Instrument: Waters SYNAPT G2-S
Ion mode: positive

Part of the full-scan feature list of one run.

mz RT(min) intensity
247.107 0.98 2.9e3
121.039 0.98 2.7e3
389.129 0.98 2.6e3
185.103 0.98 2.4e3
139.002 1.04 1.2e4
262.127 1.04 9.5e3
220.118 1.04 7.4e3
248.148 1.04 4.8e3
202.118 1.04 4.4e3
184.057 1.04 4.4e3
215.138 1.04 3.6e3
230.186 1.04 3.3e3
157.013 1.04 2.7e3
231.144 1.04 2.0e3
194.080 1.04 1.9e3
160.108 1.09 1.8e4
344.057 1.09 1.4e4
136.075 1.09 8.2e3
122.096 1.09 7.6e3
204.133 1.09 7.0e3
199.107 1.09 5.4e3
165.054 1.09 4.4e3
325.052 1.09 4.2e3
119.049 1.09 4.1e3
182.080 1.09 4.1e3
116.107 1.09 3.7e3
123.043 1.09 3.5e3
235.118 1.09 3.4e3
180.101 1.09 3.2e3
181.097 1.09 2.8e3
147.044 1.09 2.4e3
100.076 1.09 1.9e3
290.158 1.17 1.2e4
262.037 1.17 9.6e3
247.128 1.17 5.6e3
127.039 1.17 4.4e3
204.063 1.17 3.8e3
306.000 1.17 2.8e3
198.073 1.17 2.5e3
119.016 1.17 2.1e3
303.069 1.17 2.0e3
185.066 1.23 3.7e3
367.061 1.23 2.5e3
241.154 1.31 2.5e4
136.039 1.31 1.9e4
300.106 1.31 4.6e3
156.138 1.31 4.0e3
169.133 1.31 3.4e3
245.160 1.31 3.2e3
136.931 1.31 3.1e3
196.096 1.31 2.3e3
185.091 1.31 2.1e3
164.106 1.31 2.0e3
153.066 1.37 1.6e5
174.123 1.37 8.9e4
173.078 1.37 1.7e4
326.085 1.37 1.1e4
330.059 1.37 6.1e3
218.081 1.37 4.5e3
175.047 1.37 4.2e3
104.070 1.37 2.7e3
129.054 1.37 2.6e3
150.054 1.37 2.3e3
182.067 1.45 1.3e4
166.049 1.45 8.4e3
168.063 1.45 7.7e3
181.049 1.45 3.4e3
148.039 1.45 2.5e3
343.062 1.50 2.9e4
276.143 1.50 1.8e4
257.112 1.50 8.4e3
239.099 1.50 6.1e3
145.049 1.50 5.0e3
167.031 1.50 3.4e3
365.044 1.50 3.2e3
187.058 1.50 2.6e3
260.148 1.56 2.2e4
203.081 1.56 1.7e4
175.086 1.56 8.2e3
139.050 1.56 4.4e3
157.076 1.56 4.2e3
158.060 1.56 3.8e3
159.065 1.56 2.8e3
155.081 1.56 2.0e3
183.051 1.64 1.3e5
154.050 1.64 3.8e4
155.055 1.64 1.1e4
125.023 1.64 6.5e3
180.981 1.64 2.0e3
167.056 1.70 1.4e5
262.164 1.70 6.7e4
150.091 1.70 8.2e3
110.035 1.70 6.1e3
226.118 1.70 5.1e3
171.087 1.70 4.6e3
180.101 1.70 3.8e3
153.039 1.70 2.0e3
367.148 1.78 1.7e5
118.086 1.78 1.0e4
163.086 1.78 1.0e4
217.103 1.78 8.7e3
325.052 1.78 5.9e3
230.080 1.78 5.8e3
178.122 1.78 5.6e3
291.094 1.78 5.3e3
204.065 1.78 3.7e3
169.097 1.78 3.2e3
138.091 1.78 3.2e3
182.044 1.78 2.3e3
180.087 1.84 2.5e5
290.158 1.84 8.3e4
182.078 1.84 3.1e4
120.081 1.84 2.6e4
256.117 1.84 2.1e4
311.072 1.84 1.2e4
221.091 1.84 1.0e4
184.096 1.84 9.3e3
170.080 1.84 8.8e3
227.102 1.84 8.2e3
235.079 1.84 7.9e3
164.106 1.84 7.3e3
164.070 1.84 7.1e3
152.033 1.84 7.0e3
253.067 1.84 6.1e3
135.042 1.84 5.9e3
183.077 1.84 5.9e3
279.133 1.84 5.7e3
194.117 1.84 4.9e3
209.092 1.84 4.7e3
196.096 1.84 4.4e3
192.101 1.84 4.3e3
288.121 1.84 4.3e3
116.070 1.84 4.1e3
224.090 1.84 3.8e3
178.086 1.84 3.8e3
208.096 1.84 3.5e3
213.073 1.84 3.4e3
222.112 1.84 3.2e3
222.073 1.84 3.1e3
100.075 1.84 3.1e3
226.105 1.84 2.8e3
234.075 1.84 2.5e3
212.091 1.84 2.0e3
453.097 1.84 2.0e3
207.110 1.92 1.1e5
247.128 1.92 6.3e4
302.195 1.92 6.0e4
174.091 1.92 5.3e4
126.091 1.92 4.6e4
201.122 1.92 3.7e4
121.028 1.92 3.1e4
129.054 1.92 2.7e4
132.044 1.92 2.2e4
274.163 1.92 7.8e3
237.122 1.92 7.4e3
229.117 1.92 7.4e3
209.127 1.92 6.8e3
136.061 1.92 6.6e3
255.133 1.92 6.4e3
199.020 1.92 6.2e3
171.063 1.92 5.0e3
240.122 1.92 4.9e3
269.111 1.92 4.8e3
224.127 1.92 4.4e3
250.107 1.92 3.2e3
206.117 1.92 2.6e3
353.083 1.92 2.5e3
218.080 1.92 2.5e3
236.127 1.92 2.5e3
152.106 1.92 2.2e3
168.101 1.92 2.2e3
286.071 1.92 2.0e3
188.070 1.98 5.9e5
146.059 1.98 2.6e5
181.071 1.98 2.0e5
144.080 1.98 8.1e4
118.065 1.98 6.8e4
205.096 1.98 4.8e4
151.038 1.98 4.2e4
304.149 1.98 2.6e4
314.158 1.98 2.1e4
344.205 1.98 2.0e4
143.071 1.98 1.8e4
153.054 1.98 1.7e4
197.091 1.98 1.3e4
283.127 1.98 1.3e4
265.117 1.98 1.1e4
277.115 1.98 8.7e3
137.059 1.98 7.6e3
195.064 1.98 7.5e3
309.140 1.98 7.5e3
213.122 1.98 6.9e3
125.059 1.98 6.0e3
238.106 1.98 6.0e3
160.075 1.98 5.8e3
130.065 1.98 5.5e3
195.112 1.98 4.8e3
255.083 1.98 4.1e3
399.124 1.98 3.9e3
241.104 1.98 3.8e3
383.093 1.98 3.6e3
183.112 1.98 3.5e3
352.101 1.98 3.4e3
108.044 1.98 3.4e3
196.059 1.98 3.4e3
269.148 1.98 3.4e3
198.112 1.98 3.4e3
268.116 1.98 3.2e3
266.101 1.98 3.2e3
155.070 1.98 3.2e3
179.081 1.98 3.1e3
366.116 1.98 2.9e3
225.073 1.98 2.9e3
117.070 1.98 2.8e3
451.118 1.98 2.8e3
139.038 1.98 2.7e3
229.067 1.98 2.6e3
111.044 1.98 2.6e3
252.122 1.98 2.4e3
267.081 1.98 2.2e3
145.063 1.98 2.1e3
227.089 1.98 2.1e3
211.057 2.04 2.2e5
190.049 2.04 1.2e5
316.174 2.04 6.5e4
162.054 2.04 4.6e4
319.135 2.04 4.5e4
166.085 2.04 1.1e4
253.116 2.04 8.4e3
261.123 2.04 8.1e3
295.164 2.04 7.1e3
210.112 2.04 5.9e3
567.127 2.04 5.7e3
267.132 2.04 5.6e3
123.043 2.04 5.3e3
325.124 2.04 5.3e3
163.038 2.04 4.8e3
262.107 2.04 4.4e3
252.085 2.04 4.4e3
154.086 2.04 4.3e3
181.048 2.04 4.0e3
423.087 2.04 4.0e3
150.055 2.04 3.8e3
236.090 2.04 3.6e3
367.098 2.04 3.5e3
167.070 2.04 3.3e3
346.220 2.04 3.1e3
259.112 2.04 3.1e3
370.112 2.04 2.9e3
384.127 2.04 2.7e3
368.134 2.04 2.4e3
206.081 2.04 2.2e3
264.122 2.04 2.0e3
193.085 2.04 1.9e3
193.048 2.12 8.9e3
272.092 2.12 7.3e3
147.044 2.12 5.8e3
165.053 2.12 5.3e3
409.108 2.12 4.7e3
205.047 2.12 4.2e3
360.199 2.12 4.1e3
194.080 2.12 4.0e3
185.080 2.12 3.7e3
327.139 2.12 3.7e3
425.141 2.12 3.7e3
357.114 2.12 3.5e3
197.079 2.12 3.5e3
285.130 2.12 3.1e3
240.085 2.12 3.0e3
122.025 2.12 2.8e3
278.101 2.12 2.6e3
439.119 2.12 2.3e3
234.112 2.12 2.3e3
274.106 2.12 2.0e3
306.134 2.12 2.0e3
119.049 2.12 1.9e3
177.054 2.17 5.7e4
393.077 2.17 3.2e4
197.128 2.17 2.8e4
192.065 2.17 1.4e4
149.059 2.17 7.7e3
179.069 2.17 7.0e3
181.085 2.17 3.9e3
232.096 2.17 2.9e3
423.124 2.17 2.7e3
279.090 2.17 2.5e3
254.101 2.17 2.5e3
135.080 2.17 2.2e3
243.133 2.26 1.3e5
266.137 2.26 1.1e5
395.092 2.26 2.6e4
226.106 2.26 2.3e4
263.101 2.26 2.2e4
145.028 2.26 1.2e4
207.064 2.26 1.2e4
401.139 2.26 1.1e4
134.059 2.26 9.0e3
220.060 2.26 8.2e3
259.099 2.26 5.6e3
276.124 2.26 5.5e3
217.096 2.26 5.4e3
180.065 2.26 3.8e3
253.104 2.26 2.9e3
117.033 2.26 2.9e3
169.085 2.26 2.1e3
130.049 2.31 1.3e6
265.116 2.31 8.6e5
248.091 2.31 2.5e5
136.075 2.31 1.8e5
129.066 2.31 1.7e5
247.107 2.31 1.5e5
147.076 2.31 9.2e4
118.065 2.31 5.9e4
220.096 2.31 3.0e4
289.104 2.31 2.7e4
105.033 2.31 2.5e4
202.047 2.31 9.0e3
242.078 2.31 3.0e3
322.131 2.31 2.7e3
186.054 2.31 2.2e3
391.097 2.40 1.6e4
229.104 2.40 1.1e4
225.122 2.40 7.9e3
105.069 2.40 5.5e3
156.101 2.40 4.3e3
237.073 2.40 3.0e3
199.095 2.40 2.3e3
326.194 2.45 1.6e4
152.070 2.45 9.2e3
283.113 2.45 7.5e3
308.148 2.45 4.4e3
204.101 2.45 4.0e3
425.175 2.45 3.1e3
350.085 2.45 2.9e3
174.054 2.45 2.3e3
305.132 2.45 2.2e3
139.075 2.45 2.0e3
302.194 2.51 3.5e4
121.028 2.51 2.5e4
316.210 2.51 7.7e3
269.135 2.51 6.9e3
165.090 2.51 2.7e3
251.089 2.51 2.3e3
225.109 2.59 1.6e5
135.044 2.59 2.0e4
381.115 2.59 1.5e4
230.078 2.59 1.2e4
239.088 2.59 8.7e3
149.096 2.59 7.2e3
205.085 2.59 6.4e3
190.085 2.59 4.9e3
107.049 2.59 3.9e3
342.189 2.59 3.4e3
167.106 2.59 3.2e3
260.089 2.59 3.2e3
371.128 2.59 2.3e3
107.085 2.59 2.2e3
211.143 2.65 6.1e4
377.082 2.65 5.1e3
427.154 2.65 4.7e3
241.104 2.65 4.6e3
355.098 2.65 4.5e3
254.099 2.65 4.3e3
373.145 2.65 2.5e3
277.142 2.65 2.4e3
369.150 2.65 2.4e3
231.100 2.65 2.3e3
157.085 2.65 2.3e3
277.105 2.65 2.0e3
411.124 2.65 2.0e3
238.106 2.73 3.0e3
297.143 2.73 2.6e3
147.079 2.73 2.3e3
374.082 2.79 4.0e4
199.021 2.79 3.1e4
130.065 2.79 3.0e4
176.070 2.79 1.5e4
328.210 2.79 8.5e3
249.073 2.79 3.3e3
105.033 2.79 3.2e3
206.079 2.79 3.2e3
109.064 2.79 3.1e3
121.065 2.79 2.9e3
203.069 2.79 1.9e3
288.083 2.87 6.5e3
265.104 2.87 4.9e3
194.079 2.87 4.1e3
249.110 2.87 3.2e3
307.114 2.87 2.6e3
344.205 2.93 4.0e4
221.078 2.93 9.0e3
130.049 2.93 9.0e3
137.059 2.93 8.1e3
383.129 2.93 6.0e3
129.066 2.93 4.4e3
213.111 2.93 4.3e3
163.075 2.93 3.4e3
279.130 2.99 8.0e4
257.148 2.99 7.1e4
399.123 2.99 1.8e4
